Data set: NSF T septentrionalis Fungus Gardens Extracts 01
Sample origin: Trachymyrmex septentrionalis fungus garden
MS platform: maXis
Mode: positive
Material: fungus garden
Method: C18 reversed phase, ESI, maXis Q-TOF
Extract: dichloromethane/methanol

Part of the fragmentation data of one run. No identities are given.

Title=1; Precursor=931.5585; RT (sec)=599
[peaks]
565.2488 = 36
566.2533 = 42
601.5116 = 17
603.5392 = 15
615.4975 = 18
621.2303 = 27
639.2842 = 80
640.2832 = 20
653.2601 = 100
654.2659 = 40
655.2753 = 16
656.2883 = 19
657.2899 = 56
917.5738 = 28

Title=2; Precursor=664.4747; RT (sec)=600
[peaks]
203.1149 = 7
280.1565 = 11
290.2151 = 9
380.2057 = 9
387.1229 = 11
440.2286 = 34
441.2351 = 9
492.3264 = 17
508.3701 = 7
510.3447 = 9
552.3536 = 65
553.3567 = 21
554.3586 = 11
664.4758 = 100

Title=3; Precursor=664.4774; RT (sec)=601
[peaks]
217.1898 = 8
234.1419 = 9
276.1234 = 8
278.1351 = 9
317.1943 = 10
380.2124 = 21
440.2248 = 11
492.3318 = 12
508.3529 = 17
552.3551 = 73
553.3519 = 16
554.3497 = 12
662.5773 = 8
664.4814 = 100

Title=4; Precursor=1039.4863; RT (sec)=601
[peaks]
177.0599 = 3
265.1105 = 2
340.2009 = 3
347.0986 = 3
533.2491 = 3
593.2719 = 13
594.2755 = 9
714.2138 = 3
871.5735 = 100
872.5745 = 58
873.5765 = 17
874.5825 = 6
1034.6475 = 3
1036.6598 = 4

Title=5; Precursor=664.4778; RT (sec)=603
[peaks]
227.1973 = 6
278.1373 = 8
372.2578 = 6
380.2047 = 13
398.2182 = 6
440.2234 = 15
492.3370 = 37
493.3332 = 8
510.3495 = 9
552.3533 = 68
553.3571 = 24
554.3597 = 16
662.5002 = 7
664.4796 = 100

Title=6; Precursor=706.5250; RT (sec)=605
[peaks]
260.1223 = 6
306.1362 = 7
352.1393 = 8
446.2347 = 6
464.2571 = 7
482.2783 = 20
530.3870 = 6
548.3959 = 13
551.4253 = 6
576.3865 = 7
594.4000 = 62
595.3983 = 20
704.5959 = 8
706.5228 = 100

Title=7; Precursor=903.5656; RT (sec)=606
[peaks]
309.1328 = 23
533.2545 = 65
534.2639 = 22
592.2692 = 21
593.2772 = 100
594.2797 = 41
599.5040 = 19
605.2363 = 41
623.2486 = 87
624.2545 = 43
625.2531 = 23
885.5504 = 65
886.5540 = 40
903.5750 = 82

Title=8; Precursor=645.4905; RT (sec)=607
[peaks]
177.0885 = 100
178.0893 = 9
190.1197 = 8
193.1225 = 34
194.1189 = 11
245.1187 = 13
265.1774 = 43
266.1753 = 11
286.1455 = 12
309.2001 = 29
337.2335 = 50
378.2314 = 31
469.3488 = 10
470.3492 = 8

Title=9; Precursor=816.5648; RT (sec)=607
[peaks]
265.1096 = 14
283.1155 = 28
362.1584 = 12
527.2230 = 6
531.3907 = 7
533.4175 = 13
534.4108 = 6
603.5350 = 11
702.4238 = 7
705.4401 = 6
756.5334 = 9
814.5416 = 24
815.0366 = 30
816.5573 = 100

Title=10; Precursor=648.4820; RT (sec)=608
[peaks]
177.0890 = 97
193.1181 = 45
217.1015 = 39
265.1773 = 43
286.1411 = 100
304.1536 = 33
322.1615 = 52
337.2350 = 40
338.2367 = 26
378.2235 = 84
379.2301 = 29
406.2251 = 57
490.3521 = 26
648.4864 = 36

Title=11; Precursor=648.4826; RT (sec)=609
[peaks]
190.1225 = 22
217.1052 = 16
226.1230 = 33
245.1188 = 26
277.1617 = 16
286.1416 = 100
287.1430 = 30
304.1544 = 45
322.1656 = 28
332.2211 = 31
350.1586 = 18
378.2251 = 70
406.2234 = 39
434.2950 = 26

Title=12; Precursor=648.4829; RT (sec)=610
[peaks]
190.1205 = 38
226.1252 = 20
245.1140 = 22
286.1426 = 100
287.1436 = 26
304.1546 = 47
322.1638 = 57
360.2139 = 15
378.2280 = 65
379.2305 = 29
406.2209 = 34
434.2837 = 24
490.3589 = 28
648.4833 = 19

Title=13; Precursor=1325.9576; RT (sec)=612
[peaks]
593.2742 = 2
871.5734 = 100
872.5751 = 63
873.5821 = 15

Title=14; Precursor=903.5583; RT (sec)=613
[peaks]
415.2292 = 16
533.2526 = 28
534.2559 = 11
575.4971 = 12
577.5219 = 11
593.2761 = 43
594.2750 = 19
599.4893 = 11
623.2426 = 37
624.2527 = 19
625.2603 = 28
885.5457 = 23
901.5497 = 36
903.5690 = 100

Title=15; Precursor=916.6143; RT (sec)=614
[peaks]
360.1802 = 7
378.1920 = 10
379.1960 = 11
551.2626 = 27
552.2693 = 17
609.2700 = 6
615.4954 = 4
639.2792 = 17
640.2761 = 8
830.5701 = 4
856.5911 = 11
857.5991 = 4
914.5929 = 5
916.6111 = 100

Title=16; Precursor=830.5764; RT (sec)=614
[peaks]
262.1581 = 2
288.1551 = 3
334.1627 = 14
335.1711 = 4
524.2131 = 3
643.4484 = 3
658.4230 = 5
719.4530 = 3
768.5423 = 4
769.5350 = 4
770.5526 = 12
771.5530 = 3
828.5549 = 12
830.5751 = 100

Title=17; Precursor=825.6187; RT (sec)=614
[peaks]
283.1189 = 6
288.1566 = 12
295.1136 = 7
304.1562 = 6
306.1728 = 15
332.1465 = 17
333.1502 = 10
334.1652 = 100
335.1648 = 24
350.1637 = 10
352.1780 = 16
464.2991 = 11
768.5319 = 9
823.5720 = 8

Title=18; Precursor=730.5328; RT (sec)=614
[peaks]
184.0731 = 22
193.0862 = 21
217.1954 = 21
221.0864 = 27
237.0701 = 86
238.0867 = 19
239.0891 = 92
257.1181 = 26
281.1048 = 25
294.1340 = 36
358.2242 = 25
477.3208 = 44
589.5139 = 27
728.5056 = 100

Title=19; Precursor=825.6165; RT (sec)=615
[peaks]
259.2040 = 5
288.1664 = 9
298.1467 = 7
306.1731 = 12
332.1518 = 9
334.1647 = 100
335.1651 = 27
350.1575 = 9
352.1758 = 49
353.1808 = 10
768.5255 = 11
822.5497 = 5
823.5744 = 5
823.6611 = 5

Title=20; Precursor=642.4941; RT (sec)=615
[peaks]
181.0497 = 8
193.0504 = 65
194.0509 = 9
202.0710 = 9
211.0610 = 82
212.0670 = 9
229.0698 = 100
230.0720 = 17
255.2171 = 9
268.1928 = 13
314.1913 = 9
372.3393 = 9
386.2420 = 8
603.4683 = 9

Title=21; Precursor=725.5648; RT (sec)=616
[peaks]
220.1544 = 7
237.0741 = 9
248.1255 = 18
250.1515 = 8
266.1334 = 8
276.1190 = 8
290.1418 = 12
291.1414 = 7
294.1348 = 100
295.1361 = 6
308.1462 = 10
312.1400 = 6
554.4835 = 6
723.4731 = 8

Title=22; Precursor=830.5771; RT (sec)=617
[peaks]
295.1201 = 8
297.1312 = 8
298.1406 = 3
306.1741 = 2
334.1670 = 8
335.1689 = 5
350.1660 = 3
352.1768 = 6
658.4286 = 3
718.4435 = 2
770.5546 = 14
771.5499 = 6
828.5693 = 12
830.5753 = 100

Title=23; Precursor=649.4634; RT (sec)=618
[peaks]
213.0741 = 22
294.1341 = 4
365.1888 = 3
423.2015 = 2
425.2090 = 2
477.3253 = 3
535.3304 = 8
536.3311 = 4
537.3389 = 15
538.3381 = 4
589.4416 = 18
590.4510 = 6
647.4467 = 27
649.4634 = 100

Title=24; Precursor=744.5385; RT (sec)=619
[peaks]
208.2016 = 7
223.0940 = 4
251.0894 = 8
262.1425 = 4
264.2719 = 7
290.1401 = 4
308.1481 = 7
309.1579 = 10
473.3700 = 4
548.5275 = 4
630.4022 = 4
684.5078 = 11
742.5164 = 19
744.5402 = 100

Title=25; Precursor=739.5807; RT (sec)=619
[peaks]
217.1415 = 7
244.1325 = 6
251.0913 = 9
262.1480 = 7
272.1324 = 8
280.1533 = 12
288.1223 = 20
289.1270 = 6
290.1403 = 19
306.1328 = 18
308.1492 = 100
309.1545 = 14
600.5175 = 7
630.3890 = 9

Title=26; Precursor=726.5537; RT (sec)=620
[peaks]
250.1431 = 100
294.1336 = 76
295.1365 = 22
312.1443 = 29
350.1981 = 21
382.2236 = 76
424.2690 = 73
425.2740 = 21
442.2728 = 15
480.3333 = 17
536.3900 = 16
554.4050 = 38
666.5324 = 66
667.5311 = 21

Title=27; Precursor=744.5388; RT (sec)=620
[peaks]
216.1357 = 4
251.0895 = 7
253.1066 = 3
290.1338 = 6
308.1463 = 17
309.1468 = 7
460.2627 = 3
572.3923 = 6
632.4130 = 7
666.5314 = 4
684.5156 = 12
685.5189 = 9
742.5186 = 10
744.5386 = 100

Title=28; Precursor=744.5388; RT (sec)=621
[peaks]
251.0901 = 2
253.1071 = 5
269.1068 = 2
290.1387 = 2
305.1680 = 2
308.1502 = 14
309.1519 = 4
572.3911 = 5
632.4118 = 6
633.4218 = 3
684.5193 = 16
685.5182 = 6
742.5208 = 9
744.5367 = 100

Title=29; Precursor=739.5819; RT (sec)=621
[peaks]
216.1366 = 4
234.1477 = 7
244.1343 = 9
262.1432 = 11
280.1552 = 8
288.1215 = 5
290.1376 = 16
291.1431 = 3
306.1337 = 11
308.1488 = 100
309.1526 = 16
310.1516 = 3
326.1557 = 3
599.5026 = 2

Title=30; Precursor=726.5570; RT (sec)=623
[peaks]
182.0828 = 54
208.1336 = 31
250.1434 = 95
251.0944 = 58
251.1468 = 38
253.1050 = 28
262.1403 = 40
294.1357 = 30
308.1492 = 67
322.2003 = 32
340.2115 = 67
341.2129 = 40
452.3415 = 100
471.3496 = 37

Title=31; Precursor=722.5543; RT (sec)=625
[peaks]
202.1244 = 8
216.1372 = 9
244.1316 = 10
248.1223 = 8
251.0905 = 10
262.1437 = 15
263.1523 = 10
272.1255 = 8
280.1531 = 21
290.1396 = 21
308.1479 = 100
309.1475 = 13
326.1669 = 9
551.3301 = 8

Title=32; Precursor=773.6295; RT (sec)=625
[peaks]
214.0341 = 20
277.2133 = 24
293.1726 = 32
399.3215 = 25
417.3358 = 32
435.3453 = 27
475.3726 = 22
491.3726 = 100
494.3787 = 20
601.5100 = 37
693.9927 = 27
755.6208 = 21
756.6181 = 21
773.6229 = 98

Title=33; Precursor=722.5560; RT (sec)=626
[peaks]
182.0791 = 8
216.1381 = 11
234.1476 = 15
241.1966 = 22
242.2015 = 9
244.1355 = 9
262.1490 = 25
263.1519 = 18
290.1430 = 21
291.1395 = 9
308.1489 = 100
326.1613 = 9
340.2116 = 11
452.3347 = 11

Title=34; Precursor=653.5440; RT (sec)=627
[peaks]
190.1219 = 6
192.1367 = 17
218.1167 = 7
220.0979 = 18
236.1280 = 10
238.1075 = 5
262.1065 = 61
263.1095 = 6
264.1223 = 100
265.1259 = 11
280.1167 = 18
282.1339 = 14
432.2383 = 8
544.3582 = 24

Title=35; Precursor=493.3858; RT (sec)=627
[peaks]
171.0184 = 4
207.0197 = 4
223.1317 = 6
269.1340 = 29
270.1379 = 13
301.0909 = 3
309.0973 = 5
317.2115 = 4
337.2100 = 4
381.2607 = 100
382.2649 = 23
433.1396 = 4
475.4384 = 4
493.3874 = 81

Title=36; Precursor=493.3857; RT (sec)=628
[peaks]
223.1348 = 5
269.1385 = 26
270.1389 = 6
362.1837 = 2
380.3037 = 3
381.2614 = 100
382.2661 = 18
383.2687 = 3
493.3869 = 60

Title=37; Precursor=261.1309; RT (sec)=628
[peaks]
177.0310 = 9
184.1046 = 11
201.1212 = 6
228.8891 = 6
229.0961 = 9
231.1340 = 10
261.1282 = 100

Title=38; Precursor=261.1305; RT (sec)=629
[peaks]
214.0553 = 14
259.1220 = 17
261.1317 = 100

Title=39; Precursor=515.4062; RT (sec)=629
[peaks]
247.0316 = 5
266.0603 = 4
283.2705 = 5
296.1233 = 4
335.1512 = 4
483.3802 = 100
483.4945 = 5
484.3814 = 40
485.3969 = 8
486.4709 = 5
512.3860 = 4
513.2057 = 4
513.4704 = 4
515.4056 = 95

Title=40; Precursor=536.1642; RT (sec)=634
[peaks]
239.0995 = 10
281.0505 = 23
282.2759 = 10
299.0638 = 100
300.0637 = 31
301.0610 = 16
326.9626 = 12
341.0194 = 11
344.9766 = 18
345.9855 = 11
346.9742 = 9
359.0273 = 14
360.0286 = 9
415.0406 = 10

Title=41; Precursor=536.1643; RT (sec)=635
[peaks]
223.0602 = 7
225.0410 = 9
239.0887 = 11
281.0504 = 48
282.2798 = 10
283.0474 = 11
299.0597 = 100
300.0617 = 25
301.0615 = 9
326.9656 = 23
344.9724 = 19
359.0255 = 9
415.0393 = 17
417.0330 = 7

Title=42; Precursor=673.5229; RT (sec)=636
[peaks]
177.0880 = 67
178.0978 = 5
179.0923 = 7
193.1192 = 32
194.1216 = 10
265.1771 = 56
266.1819 = 10
281.2057 = 5
337.2350 = 100
338.2374 = 13
339.2345 = 5
426.3282 = 6
497.3806 = 26
670.4997 = 8

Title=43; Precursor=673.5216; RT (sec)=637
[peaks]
177.0883 = 100
178.0919 = 12
193.1189 = 42
194.1233 = 9
209.1504 = 7
265.1765 = 49
266.1797 = 9
337.2347 = 94
338.2376 = 19
353.2677 = 5
355.2450 = 6
425.3249 = 15
426.3222 = 4
497.3840 = 23

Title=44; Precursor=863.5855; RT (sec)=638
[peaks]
267.1328 = 5
311.1130 = 11
312.1167 = 12
367.1747 = 6
407.2252 = 4
802.5575 = 5
803.5674 = 13
803.6320 = 6
804.5640 = 7
859.5967 = 7
860.6252 = 7
861.5734 = 21
861.6715 = 7
863.5806 = 100

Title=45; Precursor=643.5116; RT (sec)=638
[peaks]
177.0885 = 98
178.0900 = 7
179.1047 = 5
193.1202 = 80
194.1247 = 8
209.1469 = 9
265.1824 = 8
337.2342 = 100
338.2367 = 26
353.2697 = 16
365.2014 = 4
497.3784 = 50
498.3818 = 16
499.3951 = 6

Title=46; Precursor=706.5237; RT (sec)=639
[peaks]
240.1593 = 6
242.1187 = 6
282.2816 = 6
391.1900 = 6
465.2824 = 6
482.3020 = 9
494.3449 = 7
520.3348 = 14
550.4059 = 13
594.4020 = 53
595.4000 = 21
604.4614 = 8
703.4203 = 7
706.5283 = 100

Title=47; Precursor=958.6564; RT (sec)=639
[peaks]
189.1319 = 2
311.1211 = 2
339.1014 = 6
406.1836 = 12
407.1849 = 8
408.1937 = 5
462.2416 = 3
507.3307 = 3
615.4998 = 3
825.6371 = 3
899.6414 = 3
956.6439 = 8
956.7628 = 3
958.6573 = 100

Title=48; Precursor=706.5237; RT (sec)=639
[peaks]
251.1605 = 6
316.1104 = 5
318.2099 = 5
324.1390 = 5
346.1900 = 7
359.0309 = 5
594.4054 = 22
595.3973 = 9
596.3988 = 7
637.4755 = 5
703.4394 = 7
703.5211 = 6
704.4702 = 6
706.5248 = 100

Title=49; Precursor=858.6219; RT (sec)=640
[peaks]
248.1034 = 11
249.1102 = 13
283.1154 = 15
293.1009 = 60
294.1028 = 10
309.0970 = 24
311.1123 = 100
312.1164 = 19
367.1737 = 17
423.2428 = 13
497.3076 = 14
503.2499 = 16
856.6093 = 26
858.6135 = 46

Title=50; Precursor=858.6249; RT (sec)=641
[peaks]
247.0945 = 10
263.0953 = 8
265.1136 = 13
293.1771 = 10
309.1010 = 19
311.1121 = 100
312.1169 = 10
335.2227 = 11
367.1672 = 10
385.1833 = 10
391.2752 = 8
801.5347 = 8
803.5525 = 9
856.5863 = 14

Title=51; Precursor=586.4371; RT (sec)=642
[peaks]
362.1832 = 5
418.2502 = 33
419.2526 = 11
474.3135 = 100
475.3153 = 31
476.3224 = 4
530.3718 = 25
531.3777 = 9
532.3844 = 2
586.4336 = 2

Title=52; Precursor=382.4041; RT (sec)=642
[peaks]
175.1449 = 14
270.7484 = 3
279.1827 = 10
382.4047 = 100

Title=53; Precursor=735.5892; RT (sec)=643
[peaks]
251.1378 = 21
267.1900 = 10
279.1381 = 15
363.2784 = 11
391.2604 = 100
392.2614 = 24
409.2717 = 23
431.4705 = 10
521.3906 = 32
539.3945 = 18
541.4089 = 11
651.5327 = 41
652.5347 = 13
732.4103 = 15

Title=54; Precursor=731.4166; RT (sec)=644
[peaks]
205.1180 = 25
227.0573 = 16
235.1252 = 11
279.1373 = 13
335.2186 = 13
363.2605 = 29
391.2549 = 70
409.2652 = 32
521.3940 = 42
563.2258 = 24
569.3200 = 26
577.4512 = 10
651.5283 = 31
731.4196 = 100

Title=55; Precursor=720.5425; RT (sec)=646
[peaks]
234.1497 = 8
245.2217 = 7
260.1284 = 6
324.1404 = 9
392.2847 = 11
410.3471 = 5
452.3013 = 7
453.3046 = 11
549.3915 = 9
564.4324 = 25
565.4175 = 7
608.4167 = 44
609.4137 = 8
720.5387 = 100

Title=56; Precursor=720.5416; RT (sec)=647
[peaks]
260.1298 = 10
361.0408 = 6
392.2841 = 6
424.3745 = 6
436.2688 = 6
452.3055 = 12
548.3950 = 9
564.4312 = 31
566.4039 = 7
608.4106 = 50
609.4032 = 7
609.4313 = 9
660.5264 = 8
720.5379 = 100

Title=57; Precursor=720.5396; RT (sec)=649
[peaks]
278.1389 = 6
324.1479 = 6
436.2706 = 10
452.3011 = 4
496.2879 = 26
497.2977 = 6
548.3958 = 13
564.4247 = 3
566.4133 = 4
606.4272 = 3
608.4152 = 59
609.4196 = 28
610.4119 = 4
720.5378 = 100

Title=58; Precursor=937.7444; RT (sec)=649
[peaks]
406.1854 = 33
599.4996 = 24
604.5364 = 28
655.4792 = 21
657.2862 = 34
658.3020 = 27
809.6100 = 24
849.6528 = 60
919.7385 = 50
920.7463 = 20
934.5692 = 46
935.5864 = 30
935.7264 = 59
937.7492 = 100

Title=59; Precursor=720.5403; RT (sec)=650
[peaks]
278.1342 = 5
324.1468 = 3
390.2560 = 3
392.3001 = 3
436.2654 = 11
452.3036 = 4
496.2904 = 23
548.3944 = 16
564.4162 = 3
608.4161 = 59
609.4164 = 24
610.4320 = 5
611.4214 = 3
720.5407 = 100

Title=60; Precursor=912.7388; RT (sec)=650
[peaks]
554.2257 = 25
555.2273 = 25
615.4922 = 28
629.2278 = 27
630.2426 = 65
631.2348 = 23
783.6226 = 100
784.6171 = 44
821.6246 = 23
822.6305 = 22
879.7454 = 25
909.5362 = 26
909.7158 = 35
912.7471 = 37

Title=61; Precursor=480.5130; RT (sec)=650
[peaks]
181.0463 = 7
196.1671 = 7
396.4197 = 4
436.0775 = 10
446.3666 = 5
478.3354 = 4
480.5132 = 100

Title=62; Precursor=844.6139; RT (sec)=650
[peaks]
323.1660 = 16
492.2056 = 18
508.4206 = 16
538.2365 = 18
564.2214 = 33
565.2449 = 51
652.5035 = 18
761.6058 = 46
762.6015 = 50
783.5832 = 100
784.5889 = 23
785.6061 = 18
842.6538 = 42
844.6111 = 80

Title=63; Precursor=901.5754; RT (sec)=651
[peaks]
339.1043 = 31
563.2700 = 26
573.4858 = 21
575.2620 = 48
591.2575 = 45
592.2638 = 24
593.2756 = 40
607.2631 = 47
608.2598 = 40
622.2786 = 44
623.2763 = 64
624.2948 = 27
886.5533 = 32
901.5782 = 100

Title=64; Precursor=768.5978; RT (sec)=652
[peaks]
214.1759 = 15
238.0715 = 25
265.0685 = 48
266.1419 = 22
267.0881 = 22
322.2036 = 26
350.1963 = 83
368.2055 = 88
424.2712 = 39
467.3623 = 22
480.3281 = 100
481.3274 = 54
515.4084 = 18
555.3968 = 14

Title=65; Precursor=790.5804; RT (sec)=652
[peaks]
219.1782 = 7
313.2722 = 8
348.1808 = 7
473.3713 = 5
494.3800 = 6
510.3913 = 6
533.4124 = 9
678.4332 = 7
679.4498 = 7
730.5267 = 4
787.5850 = 15
788.5859 = 6
788.6619 = 4
790.5810 = 100

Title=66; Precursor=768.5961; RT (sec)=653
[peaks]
266.1387 = 35
267.0806 = 36
284.1497 = 25
294.1429 = 23
350.1913 = 84
351.2084 = 24
368.2015 = 52
424.2677 = 100
425.2736 = 39
442.2797 = 49
480.3420 = 82
481.3328 = 28
554.4035 = 26
749.5816 = 22

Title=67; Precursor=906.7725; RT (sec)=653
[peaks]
243.2113 = 12
261.2195 = 22
553.2209 = 71
554.2278 = 23
573.4833 = 13
574.4874 = 9
577.5286 = 22
592.2591 = 9
599.5031 = 17
615.4841 = 11
629.2364 = 100
630.2430 = 22
783.6230 = 9
903.5776 = 16

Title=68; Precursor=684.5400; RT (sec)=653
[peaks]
178.0587 = 4
191.0984 = 4
195.0679 = 10
221.0448 = 40
222.0468 = 7
223.0530 = 4
239.0553 = 100
240.0557 = 11
240.0791 = 5
241.0797 = 6
249.1116 = 5
295.1275 = 6
296.1202 = 5
649.5606 = 4

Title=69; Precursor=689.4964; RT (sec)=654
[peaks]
175.1501 = 3
239.0582 = 5
240.0624 = 3
241.0687 = 8
243.0704 = 3
259.0936 = 3
271.1131 = 3
347.1965 = 3
465.2419 = 7
577.3751 = 22
578.3779 = 8
579.3823 = 7
686.5414 = 6
689.4966 = 100

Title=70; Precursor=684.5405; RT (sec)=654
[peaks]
189.1339 = 3
195.0678 = 11
211.0616 = 4
221.0436 = 19
223.0551 = 4
227.1805 = 3
239.0550 = 100
240.0528 = 5
241.0628 = 4
257.0658 = 10
258.0725 = 4
295.1202 = 7
405.2179 = 3
682.5270 = 3

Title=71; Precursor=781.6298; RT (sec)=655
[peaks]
184.0701 = 10
187.1093 = 9
244.1321 = 38
246.1474 = 34
290.1383 = 32
291.1449 = 8
316.1172 = 16
318.1325 = 37
334.1318 = 10
336.1426 = 100
337.1496 = 14
392.2040 = 12
778.5474 = 7
779.5906 = 8

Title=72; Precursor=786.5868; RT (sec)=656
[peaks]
248.1586 = 2
279.0838 = 3
281.0972 = 3
282.1108 = 2
319.1450 = 2
336.1457 = 5
337.1575 = 2
351.2114 = 3
672.4343 = 3
673.4590 = 2
674.4580 = 9
675.4727 = 2
784.5707 = 23
786.5846 = 100

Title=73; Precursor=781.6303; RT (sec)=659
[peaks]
244.1346 = 30
245.1351 = 16
246.1481 = 30
274.1441 = 12
290.1364 = 87
292.1512 = 23
308.1494 = 18
316.1167 = 12
318.1338 = 35
334.1257 = 12
336.1416 = 100
337.1486 = 19
392.2099 = 14
779.6230 = 16

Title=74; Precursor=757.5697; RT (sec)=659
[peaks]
178.0798 = 2
320.1280 = 2
379.1634 = 2
432.2318 = 2
515.3815 = 2
516.3703 = 2
587.2363 = 2
645.4456 = 4
646.4437 = 4
646.4866 = 2
713.3794 = 2
754.7183 = 2
755.6171 = 3
757.5699 = 100

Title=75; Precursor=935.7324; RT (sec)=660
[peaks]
517.2242 = 54
600.5087 = 59
604.5342 = 57
615.4828 = 54
653.1799 = 63
655.2416 = 65
655.4965 = 55
805.5926 = 93
806.6132 = 60
809.6298 = 53
847.6533 = 95
848.6406 = 78
849.6633 = 76
935.7230 = 100

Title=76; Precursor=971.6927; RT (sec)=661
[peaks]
283.2697 = 10
355.0786 = 11
397.2053 = 12
469.3069 = 12
507.3183 = 11
523.2570 = 10
569.3676 = 10
694.2973 = 11
724.5239 = 11
783.5901 = 15
837.6437 = 10
911.6868 = 22
969.7579 = 14
971.6863 = 100

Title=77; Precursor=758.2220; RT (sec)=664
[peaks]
225.0421 = 30
239.0975 = 32
281.0547 = 55
299.0582 = 100
300.0598 = 22
301.0580 = 29
341.0199 = 38
355.0691 = 27
359.0269 = 66
361.0261 = 17
415.0355 = 56
416.0443 = 16
429.0895 = 25
503.1149 = 26

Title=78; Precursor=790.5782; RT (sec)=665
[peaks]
195.0973 = 5
219.1791 = 6
265.2506 = 5
279.2670 = 5
295.1230 = 5
490.3875 = 5
548.4078 = 6
637.2782 = 6
679.4469 = 5
731.5652 = 6
786.5745 = 10
787.5811 = 5
788.6273 = 10
790.5811 = 100

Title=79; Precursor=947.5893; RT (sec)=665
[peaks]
321.1122 = 19
349.2261 = 24
493.3829 = 20
503.3227 = 17
520.2938 = 21
639.2395 = 27
647.4243 = 18
667.2943 = 19
668.2742 = 39
669.2880 = 32
671.2740 = 23
942.7191 = 22
944.6547 = 18
947.5949 = 100

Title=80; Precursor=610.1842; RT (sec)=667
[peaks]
221.0825 = 27
225.0496 = 13
239.0954 = 73
240.0948 = 18
266.9981 = 15
285.0081 = 57
299.0626 = 28
300.0610 = 24
303.0266 = 13
355.0674 = 100
356.0734 = 39
357.0672 = 25
373.0741 = 14
418.9940 = 15

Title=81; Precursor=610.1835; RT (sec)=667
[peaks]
221.0837 = 10
239.0937 = 50
266.9994 = 17
281.0518 = 18
285.0086 = 39
286.0107 = 11
299.0623 = 54
300.0624 = 10
303.0182 = 12
355.0696 = 100
356.0703 = 21
357.0685 = 17
400.9848 = 21
418.9945 = 24

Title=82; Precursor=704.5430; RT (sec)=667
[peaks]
245.1158 = 37
276.1602 = 25
286.1452 = 73
304.1519 = 67
322.1635 = 67
323.1673 = 23
350.1586 = 57
351.1657 = 23
388.2878 = 18
434.2901 = 100
435.2901 = 38
462.2851 = 24
592.4142 = 20
704.5377 = 40

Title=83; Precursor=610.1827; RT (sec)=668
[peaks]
221.0841 = 15
239.0942 = 43
266.9994 = 17
281.0507 = 14
285.0092 = 54
286.0094 = 13
299.0608 = 46
300.0639 = 13
355.0694 = 100
356.0715 = 36
357.0681 = 16
400.9828 = 19
415.0384 = 11
418.9948 = 22

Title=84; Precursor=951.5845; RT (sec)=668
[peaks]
493.3823 = 24
583.2628 = 23
584.2552 = 31
613.4714 = 22
619.3825 = 25
622.2868 = 70
623.2913 = 26
651.2734 = 29
654.3058 = 41
670.3039 = 21
933.5834 = 31
947.5763 = 21
947.7170 = 38
951.5829 = 100

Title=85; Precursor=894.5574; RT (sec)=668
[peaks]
251.2355 = 20
539.2388 = 100
540.2532 = 28
552.3488 = 28
587.2398 = 15
596.3004 = 15
615.2627 = 51
616.2598 = 46
637.4883 = 22
890.6042 = 26
891.6278 = 50
892.6200 = 23
892.7059 = 21
894.5463 = 41

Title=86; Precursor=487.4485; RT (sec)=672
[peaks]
217.1247 = 6
222.1854 = 7
253.0332 = 8
265.2558 = 5
353.1592 = 7
451.2671 = 6
485.3032 = 7
487.4432 = 100

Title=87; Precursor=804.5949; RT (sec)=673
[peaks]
278.2439 = 9
312.2399 = 16
417.2655 = 10
493.3888 = 9
505.3974 = 9
528.2488 = 11
734.6266 = 14
747.4860 = 9
754.4355 = 10
801.5260 = 10
801.6165 = 11
802.6564 = 13
802.8800 = 11
804.5923 = 100

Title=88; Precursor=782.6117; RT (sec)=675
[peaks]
178.1047 = 18
300.2903 = 16
350.1943 = 56
368.1988 = 33
369.2129 = 17
452.3388 = 37
468.3766 = 28
480.3342 = 100
481.3354 = 67
498.3391 = 26
501.4078 = 19
591.4981 = 19
610.4646 = 18
611.4813 = 20

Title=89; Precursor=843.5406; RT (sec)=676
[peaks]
411.2000 = 3
492.2662 = 3
503.2413 = 48
503.3958 = 3
504.2475 = 14
521.2532 = 9
565.2414 = 100
566.2464 = 26
567.2576 = 9
568.3518 = 3
709.5193 = 3
717.4934 = 3
840.6530 = 4
843.5491 = 5

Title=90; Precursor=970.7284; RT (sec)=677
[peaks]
249.1390 = 17
308.1274 = 16
409.1545 = 17
423.2497 = 20
656.5048 = 18
676.4796 = 16
841.6117 = 16
890.6872 = 27
892.5331 = 19
908.7662 = 29
911.7063 = 22
967.6307 = 36
968.7205 = 54
970.7368 = 100

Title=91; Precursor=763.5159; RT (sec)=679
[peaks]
184.0741 = 12
306.2072 = 14
496.2719 = 13
551.3401 = 32
552.3371 = 10
607.3923 = 15
663.4442 = 10
664.2495 = 13
664.3149 = 100
665.3220 = 23
666.3187 = 10
697.3093 = 10
719.3599 = 13
720.3947 = 11
